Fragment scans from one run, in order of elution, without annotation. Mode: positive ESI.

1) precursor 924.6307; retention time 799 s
-----
[924.635, 1000]
[233.170, 61]
[922.022, 61]
[922.138, 60]
[505.335, 54]
[781.559, 49]
[563.368, 49]
[186.122, 48]
[604.382, 47]
[921.286, 45]
[621.416, 44]
[652.651, 42]
[766.178, 42]
[922.991, 40]
-----

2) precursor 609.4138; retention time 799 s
-----
[609.407, 1000]
[607.399, 154]
[607.743, 139]
[389.246, 133]
[108.087, 103]
[175.132, 83]
[563.382, 79]
[607.818, 69]
[380.753, 66]
[549.346, 66]
[606.424, 66]
[596.030, 64]
[215.165, 63]
[313.197, 63]
-----

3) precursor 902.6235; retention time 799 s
-----
[902.619, 1000]
[389.248, 75]
[175.129, 67]
[291.219, 58]
[215.145, 52]
[679.483, 50]
[853.548, 50]
[411.291, 49]
[621.420, 47]
[117.091, 41]
[680.452, 41]
[899.591, 41]
[197.141, 39]
[637.080, 38]
-----

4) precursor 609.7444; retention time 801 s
-----
[609.743, 1000]
[607.408, 112]
[389.247, 84]
[607.740, 81]
[331.206, 79]
[203.110, 75]
[608.067, 64]
[505.333, 63]
[175.133, 56]
[409.266, 55]
[233.174, 53]
[526.335, 53]
[496.817, 52]
[603.414, 50]
-----

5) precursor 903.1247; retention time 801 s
-----
[903.121, 1000]
[175.133, 88]
[848.894, 49]
[505.336, 48]
[848.555, 46]
[186.126, 44]
[157.119, 38]
[117.091, 36]
[488.311, 36]
[447.295, 33]
[755.993, 31]
[639.393, 31]
[137.105, 30]
[445.284, 30]
-----

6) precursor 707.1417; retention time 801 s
-----
[707.140, 1000]
[705.143, 102]
[133.087, 94]
[175.131, 72]
[447.287, 72]
[658.440, 70]
[215.140, 66]
[621.420, 66]
[425.280, 63]
[558.485, 55]
[377.212, 54]
[279.079, 50]
[634.100, 49]
[656.460, 48]
-----

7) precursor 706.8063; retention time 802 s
-----
[706.806, 1000]
[447.292, 80]
[653.421, 79]
[402.256, 75]
[704.712, 75]
[381.744, 74]
[679.454, 74]
[468.784, 73]
[667.454, 68]
[555.845, 65]
[653.083, 64]
[621.398, 64]
[117.092, 62]
[467.806, 62]
-----

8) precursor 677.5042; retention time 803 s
-----
[677.502, 1000]
[590.469, 152]
[357.275, 137]
[435.287, 94]
[659.486, 81]
[675.936, 79]
[157.121, 79]
[447.284, 76]
[439.291, 74]
[117.094, 69]
[221.147, 66]
[505.332, 66]
[491.802, 63]
[658.448, 63]
-----

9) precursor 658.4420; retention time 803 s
-----
[658.443, 1000]
[145.059, 117]
[233.227, 98]
[656.670, 86]
[389.249, 73]
[308.260, 72]
[313.192, 71]
[656.436, 69]
[233.171, 67]
[656.768, 55]
[280.265, 54]
[175.129, 54]
[413.298, 54]
[119.083, 53]
-----

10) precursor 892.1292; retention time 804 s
-----
[157.104, 1000]
[447.289, 960]
[175.134, 858]
[389.249, 803]
[621.417, 782]
[679.456, 687]
[563.376, 645]
[186.123, 629]
[505.330, 587]
[795.538, 502]
[737.497, 487]
[738.507, 458]
[115.076, 397]
[331.215, 387]
-----

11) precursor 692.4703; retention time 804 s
-----
[692.464, 1000]
[417.259, 117]
[449.279, 102]
[533.338, 99]
[118.092, 94]
[689.703, 89]
[197.113, 86]
[133.084, 83]
[157.099, 82]
[255.158, 82]
[157.124, 81]
[552.526, 81]
[187.136, 77]
[503.315, 77]
-----

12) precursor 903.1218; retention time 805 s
-----
[903.122, 1000]
[737.483, 36]
[679.459, 34]
[563.372, 33]
[389.251, 28]
[622.420, 27]
[157.123, 25]
[177.122, 23]
[505.342, 22]
[331.204, 21]
[488.325, 20]
[506.337, 20]
[215.146, 20]
[621.416, 19]
-----

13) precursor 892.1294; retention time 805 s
-----
[621.413, 1000]
[447.293, 774]
[563.371, 766]
[564.369, 689]
[679.457, 676]
[738.500, 596]
[233.176, 568]
[157.116, 558]
[737.490, 530]
[186.123, 527]
[389.249, 509]
[622.404, 509]
[505.330, 499]
[175.134, 427]
-----

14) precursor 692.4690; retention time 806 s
-----
[692.463, 1000]
[603.392, 86]
[690.458, 72]
[446.275, 71]
[689.453, 70]
[233.176, 61]
[690.826, 61]
[690.138, 60]
[627.420, 58]
[175.137, 56]
[537.304, 56]
[635.404, 54]
[487.325, 51]
[461.279, 50]
-----

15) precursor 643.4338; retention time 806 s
-----
[643.431, 1000]
[108.086, 105]
[505.341, 102]
[175.133, 98]
[233.169, 95]
[371.243, 79]
[641.781, 74]
[419.264, 72]
[157.119, 67]
[174.072, 64]
[389.250, 60]
[461.796, 57]
[431.285, 57]
[447.296, 56]
-----

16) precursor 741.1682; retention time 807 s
-----
[741.161, 1000]
[175.138, 158]
[739.175, 100]
[460.296, 96]
[446.276, 92]
[157.123, 88]
[737.477, 82]
[292.230, 80]
[429.285, 69]
[213.091, 68]
[415.268, 68]
[472.857, 67]
[319.178, 65]
[739.244, 65]
-----

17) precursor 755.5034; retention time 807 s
-----
[755.503, 1000]
[711.447, 133]
[166.128, 122]
[233.173, 113]
[753.484, 112]
[697.601, 108]
[380.247, 97]
[564.352, 96]
[715.472, 95]
[726.936, 95]
[193.114, 93]
[753.172, 90]
[679.477, 86]
[446.455, 85]
-----

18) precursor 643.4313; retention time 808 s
-----
[643.431, 1000]
[641.756, 164]
[641.431, 117]
[641.919, 109]
[563.372, 92]
[117.089, 81]
[621.426, 77]
[331.202, 75]
[389.265, 71]
[431.276, 69]
[641.658, 67]
[617.500, 61]
[618.037, 59]
[373.233, 58]
-----

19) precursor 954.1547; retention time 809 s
-----
[954.153, 1000]
[951.643, 91]
[175.142, 71]
[157.120, 69]
[607.399, 68]
[489.296, 65]
[852.211, 65]
[763.096, 64]
[737.491, 62]
[413.138, 59]
[771.160, 59]
[563.439, 58]
[697.792, 57]
[789.892, 56]
-----

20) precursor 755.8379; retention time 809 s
-----
[755.839, 1000]
[754.133, 68]
[753.500, 63]
[305.155, 63]
[389.251, 60]
[642.431, 56]
[621.413, 53]
[539.494, 51]
[157.122, 51]
[637.382, 50]
[642.395, 49]
[385.006, 48]
[456.122, 48]
[184.070, 46]
-----

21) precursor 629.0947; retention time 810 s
-----
[629.094, 1000]
[627.089, 169]
[389.250, 126]
[447.292, 95]
[626.751, 89]
[108.088, 81]
[157.104, 75]
[563.371, 74]
[139.112, 70]
[371.239, 69]
[433.268, 68]
[627.402, 63]
[348.218, 62]
[203.111, 61]
-----

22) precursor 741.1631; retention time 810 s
-----
[741.164, 1000]
[739.501, 63]
[738.819, 63]
[117.089, 57]
[621.422, 54]
[133.090, 53]
[739.142, 52]
[505.318, 49]
[735.536, 44]
[695.426, 43]
[389.256, 42]
[380.738, 41]
[95.091, 40]
[693.468, 40]
-----

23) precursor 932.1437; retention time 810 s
-----
[932.138, 1000]
[621.419, 79]
[117.092, 72]
[108.089, 65]
[175.132, 64]
[853.596, 49]
[233.177, 49]
[623.408, 48]
[389.253, 46]
[563.371, 45]
[626.480, 43]
[667.469, 42]
[187.125, 42]
[921.602, 42]
-----

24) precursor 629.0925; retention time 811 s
-----
[629.092, 1000]
[627.089, 73]
[505.340, 57]
[621.411, 52]
[447.290, 49]
[186.125, 49]
[563.369, 45]
[389.250, 43]
[448.298, 43]
[117.090, 40]
[627.417, 36]
[108.083, 36]
[467.306, 35]
[626.755, 34]
-----

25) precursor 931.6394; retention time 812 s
-----
[931.640, 1000]
[447.293, 81]
[175.133, 49]
[505.329, 49]
[371.241, 48]
[233.174, 39]
[929.638, 38]
[790.513, 33]
[390.260, 31]
[108.084, 30]
[679.451, 30]
[621.415, 30]
[912.629, 27]
[880.640, 26]
-----

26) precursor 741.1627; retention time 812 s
-----
[741.164, 1000]
[505.331, 96]
[403.259, 66]
[667.422, 55]
[682.785, 53]
[563.384, 49]
[695.460, 49]
[634.431, 47]
[229.204, 46]
[526.830, 44]
[739.152, 42]
[739.497, 42]
[725.467, 41]
[293.161, 41]
-----

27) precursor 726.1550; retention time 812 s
-----
[726.154, 1000]
[175.134, 113]
[410.746, 88]
[677.762, 71]
[667.439, 67]
[435.241, 65]
[722.812, 65]
[722.522, 64]
[177.116, 61]
[712.128, 61]
[435.200, 58]
[505.336, 58]
[724.482, 57]
[540.394, 55]
-----

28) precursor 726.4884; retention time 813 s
-----
[726.489, 1000]
[177.115, 99]
[724.154, 78]
[410.752, 71]
[453.280, 67]
[108.086, 67]
[724.470, 63]
[387.235, 59]
[438.292, 59]
[510.309, 58]
[549.330, 58]
[389.243, 57]
[117.092, 55]
[331.206, 53]
-----

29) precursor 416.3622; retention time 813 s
-----
[151.075, 1000]
[416.362, 263]
[150.068, 253]
[191.105, 224]
[152.081, 203]
[177.091, 136]
[107.052, 85]
[414.379, 79]
[175.106, 68]
[163.080, 66]
[135.079, 62]
[193.117, 59]
[122.074, 54]
[149.096, 46]
-----

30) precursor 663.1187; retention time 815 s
-----
[663.113, 1000]
[622.024, 95]
[661.117, 78]
[175.133, 67]
[233.173, 65]
[505.312, 63]
[108.085, 63]
[495.319, 63]
[409.264, 62]
[137.106, 61]
[503.320, 56]
[660.208, 55]
[562.355, 53]
[371.243, 52]
-----

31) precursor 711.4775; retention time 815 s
-----
[711.476, 1000]
[505.327, 112]
[475.301, 75]
[175.133, 73]
[207.017, 69]
[186.123, 68]
[450.265, 65]
[417.264, 64]
[623.405, 62]
[709.800, 61]
[709.473, 59]
[679.432, 58]
[117.092, 55]
[447.292, 54]
-----

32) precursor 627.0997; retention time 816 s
-----
[505.330, 1000]
[624.038, 930]
[563.375, 720]
[389.254, 670]
[380.243, 577]
[525.350, 527]
[409.270, 523]
[625.034, 523]
[621.409, 494]
[438.791, 477]
[390.247, 473]
[175.130, 443]
[157.125, 427]
[447.293, 417]
-----

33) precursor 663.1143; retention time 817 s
-----
[663.112, 1000]
[660.764, 112]
[563.374, 84]
[660.442, 77]
[433.282, 74]
[661.102, 73]
[623.664, 60]
[380.245, 59]
[622.035, 58]
[203.179, 54]
[175.135, 52]
[660.670, 51]
[405.356, 50]
[204.180, 49]
-----

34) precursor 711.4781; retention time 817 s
-----
[711.477, 1000]
[563.359, 77]
[709.802, 75]
[709.470, 73]
[579.380, 58]
[476.313, 53]
[158.121, 49]
[186.118, 47]
[475.319, 46]
[175.133, 46]
[707.795, 46]
[505.340, 44]
[708.719, 42]
[670.982, 42]
-----

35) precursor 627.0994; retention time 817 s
-----
[624.029, 1000]
[624.759, 874]
[232.131, 648]
[467.309, 607]
[389.250, 506]
[625.478, 487]
[331.212, 478]
[347.170, 447]
[624.409, 434]
[447.292, 428]
[621.420, 428]
[625.044, 428]
[560.046, 421]
[409.255, 402]
-----

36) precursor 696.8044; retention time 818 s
-----
[696.800, 1000]
[137.108, 139]
[389.254, 124]
[511.837, 112]
[651.452, 112]
[603.407, 108]
[453.794, 105]
[695.146, 105]
[117.093, 101]
[321.247, 100]
[438.278, 100]
[157.118, 99]
[429.273, 98]
[695.111, 96]
-----

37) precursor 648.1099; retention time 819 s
-----
[648.101, 1000]
[166.130, 127]
[195.151, 109]
[157.121, 97]
[175.134, 96]
[646.082, 95]
[233.176, 92]
[389.258, 91]
[108.089, 89]
[563.370, 88]
[186.124, 84]
[621.421, 82]
[646.427, 80]
[496.322, 79]
-----

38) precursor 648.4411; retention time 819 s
-----
[648.436, 1000]
[646.094, 98]
[117.091, 77]
[175.132, 69]
[563.368, 66]
[389.257, 65]
[447.287, 60]
[157.122, 59]
[108.082, 58]
[645.673, 57]
[646.434, 55]
[621.413, 50]
[506.340, 48]
[629.443, 45]
-----

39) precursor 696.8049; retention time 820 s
-----
[696.800, 1000]
[175.133, 80]
[179.114, 67]
[694.800, 67]
[447.289, 65]
[157.122, 64]
[496.330, 60]
[389.248, 59]
[115.076, 54]
[226.161, 54]
[137.105, 54]
[117.091, 52]
[692.073, 50]
[693.875, 48]
-----

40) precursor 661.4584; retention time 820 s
-----
[359.292, 1000]
[177.160, 371]
[283.267, 331]
[135.117, 325]
[163.147, 296]
[658.446, 287]
[447.292, 279]
[149.133, 256]
[658.772, 227]
[380.246, 214]
[547.361, 214]
[157.118, 204]
[213.180, 202]
[496.328, 196]
-----

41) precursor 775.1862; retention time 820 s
-----
[775.184, 1000]
[711.473, 274]
[771.514, 215]
[233.165, 209]
[733.481, 209]
[497.323, 190]
[380.246, 165]
[773.140, 163]
[771.179, 161]
[677.807, 157]
[730.972, 148]
[513.348, 144]
[157.122, 140]
[447.295, 138]
-----

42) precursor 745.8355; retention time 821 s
-----
[745.830, 1000]
[215.153, 102]
[744.146, 92]
[475.300, 91]
[744.226, 87]
[697.469, 83]
[389.239, 75]
[721.495, 74]
[439.286, 74]
[503.315, 72]
[743.832, 69]
[525.855, 67]
[621.416, 61]
[505.323, 59]
-----

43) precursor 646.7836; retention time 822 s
-----
[643.765, 1000]
[644.100, 910]
[643.439, 572]
[186.124, 537]
[621.405, 498]
[175.132, 479]
[389.251, 466]
[505.332, 447]
[447.292, 437]
[496.324, 437]
[563.371, 437]
[409.263, 434]
[117.090, 428]
[380.243, 379]
-----

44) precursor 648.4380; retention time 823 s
-----
[648.439, 1000]
[175.132, 45]
[646.430, 37]
[646.764, 37]
[563.382, 33]
[621.413, 33]
[380.244, 29]
[389.250, 26]
[505.335, 24]
[137.105, 24]
[467.307, 24]
[117.091, 23]
[641.438, 23]
[447.290, 23]
-----

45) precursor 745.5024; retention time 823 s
-----
[745.500, 1000]
[115.075, 84]
[743.503, 72]
[737.511, 57]
[721.816, 57]
[743.994, 52]
[463.282, 49]
[681.432, 48]
[215.130, 44]
[513.321, 43]
[313.201, 42]
[551.350, 42]
[377.220, 42]
[697.471, 40]
-----

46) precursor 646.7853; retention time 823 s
-----
[331.203, 1000]
[175.131, 936]
[409.262, 837]
[447.293, 721]
[505.332, 704]
[438.285, 656]
[433.276, 640]
[621.409, 585]
[622.411, 564]
[496.820, 531]
[448.294, 527]
[380.749, 500]
[644.101, 479]
[643.762, 466]
-----

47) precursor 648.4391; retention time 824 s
-----
[648.438, 1000]
[646.767, 57]
[646.097, 48]
[646.437, 35]
[621.420, 33]
[233.176, 32]
[389.246, 30]
[505.330, 30]
[117.090, 27]
[561.370, 26]
[438.280, 25]
[646.496, 25]
[290.170, 22]
[371.231, 21]
-----

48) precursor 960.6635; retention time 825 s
-----
[960.664, 1000]
[175.129, 92]
[679.457, 61]
[186.119, 56]
[795.536, 51]
[853.582, 51]
[622.431, 48]
[737.499, 47]
[310.171, 45]
[505.313, 41]
[245.173, 40]
[447.319, 39]
[621.400, 39]
[957.686, 39]
-----

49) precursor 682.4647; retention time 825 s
-----
[682.463, 1000]
[389.252, 138]
[186.122, 123]
[447.297, 90]
[628.761, 85]
[679.460, 85]
[679.532, 83]
[477.284, 77]
[175.135, 76]
[680.524, 70]
[662.764, 69]
[680.475, 65]
[429.267, 64]
[505.332, 64]
-----

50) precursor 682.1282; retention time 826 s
-----
[682.123, 1000]
[680.460, 134]
[460.309, 66]
[680.118, 66]
[447.286, 61]
[431.293, 60]
[467.303, 59]
[303.180, 58]
[342.215, 49]
[564.386, 48]
[507.272, 46]
[663.910, 43]
[518.846, 43]
[571.047, 43]
-----

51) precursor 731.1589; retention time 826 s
-----
[731.160, 1000]
[728.820, 85]
[417.266, 65]
[533.348, 52]
[729.500, 52]
[389.253, 51]
[637.414, 51]
[679.458, 51]
[621.421, 50]
[728.990, 47]
[729.174, 46]
[475.305, 45]
[117.096, 45]
[447.306, 45]
-----

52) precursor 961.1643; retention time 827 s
-----
[961.166, 1000]
[233.177, 91]
[679.451, 91]
[186.119, 89]
[442.295, 63]
[370.735, 60]
[175.126, 58]
[702.453, 58]
[776.021, 58]
[207.149, 56]
[649.452, 55]
[447.289, 54]
[856.935, 51]
[194.110, 49]
-----

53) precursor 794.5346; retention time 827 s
-----
[794.531, 1000]
[792.842, 181]
[736.822, 114]
[438.277, 107]
[730.826, 104]
[741.150, 103]
[679.441, 102]
[792.204, 96]
[157.129, 92]
[151.088, 89]
[538.666, 89]
[425.254, 87]
[465.190, 87]
[792.516, 87]
-----

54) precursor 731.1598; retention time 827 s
-----
[731.158, 1000]
[729.480, 81]
[728.814, 64]
[729.159, 61]
[438.780, 52]
[621.414, 50]
[563.390, 50]
[729.344, 47]
[482.811, 46]
[728.462, 44]
[446.782, 44]
[712.122, 43]
[299.187, 40]
[373.228, 39]
-----

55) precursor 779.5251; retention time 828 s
-----
[779.521, 1000]
[642.411, 130]
[775.524, 109]
[751.164, 99]
[777.844, 93]
[564.391, 86]
[724.466, 77]
[777.515, 77]
[173.099, 76]
[607.429, 76]
[621.417, 75]
[435.253, 73]
[604.397, 73]
[157.111, 68]
-----

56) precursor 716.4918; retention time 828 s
-----
[714.819, 1000]
[447.284, 592]
[658.741, 537]
[224.165, 482]
[438.282, 463]
[496.323, 435]
[117.092, 404]
[662.783, 384]
[713.509, 349]
[695.470, 341]
[279.072, 333]
[395.243, 326]
[405.200, 310]
[241.053, 302]
-----

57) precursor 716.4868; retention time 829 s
-----
[716.484, 1000]
[115.076, 95]
[108.089, 81]
[389.249, 74]
[366.738, 73]
[117.089, 72]
[505.341, 68]
[619.396, 67]
[702.807, 67]
[233.177, 64]
[191.132, 62]
[419.258, 59]
[175.127, 57]
[422.494, 56]
-----

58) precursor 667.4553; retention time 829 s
-----
[667.451, 1000]
[622.020, 166]
[648.105, 151]
[175.133, 123]
[665.428, 114]
[663.783, 98]
[665.786, 97]
[389.257, 90]
[463.255, 83]
[313.192, 82]
[664.120, 82]
[665.457, 81]
[409.271, 79]
[496.331, 77]
-----

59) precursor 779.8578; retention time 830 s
-----
[779.858, 1000]
[777.850, 103]
[722.148, 80]
[664.441, 78]
[410.265, 78]
[467.811, 77]
[726.492, 76]
[731.142, 73]
[743.493, 73]
[667.430, 71]
[563.381, 67]
[696.789, 62]
[276.191, 59]
[375.221, 59]
-----

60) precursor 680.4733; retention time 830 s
-----
[677.787, 1000]
[157.124, 848]
[431.274, 772]
[678.469, 743]
[447.293, 700]
[677.441, 686]
[400.270, 586]
[678.432, 576]
[321.233, 572]
[678.113, 553]
[402.265, 543]
[282.186, 505]
[351.221, 476]
[402.764, 467]
-----

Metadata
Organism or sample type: Homo sapiens
MS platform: maXis
Preparation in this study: 2013 protocol into aqueous and organic fractions; UPLC-QTOF MS on a maXis instrument.
Study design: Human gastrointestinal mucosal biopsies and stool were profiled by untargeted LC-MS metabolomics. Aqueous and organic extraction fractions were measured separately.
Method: aqueous extract, maXis
Material: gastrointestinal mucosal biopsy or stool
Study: Human dataset
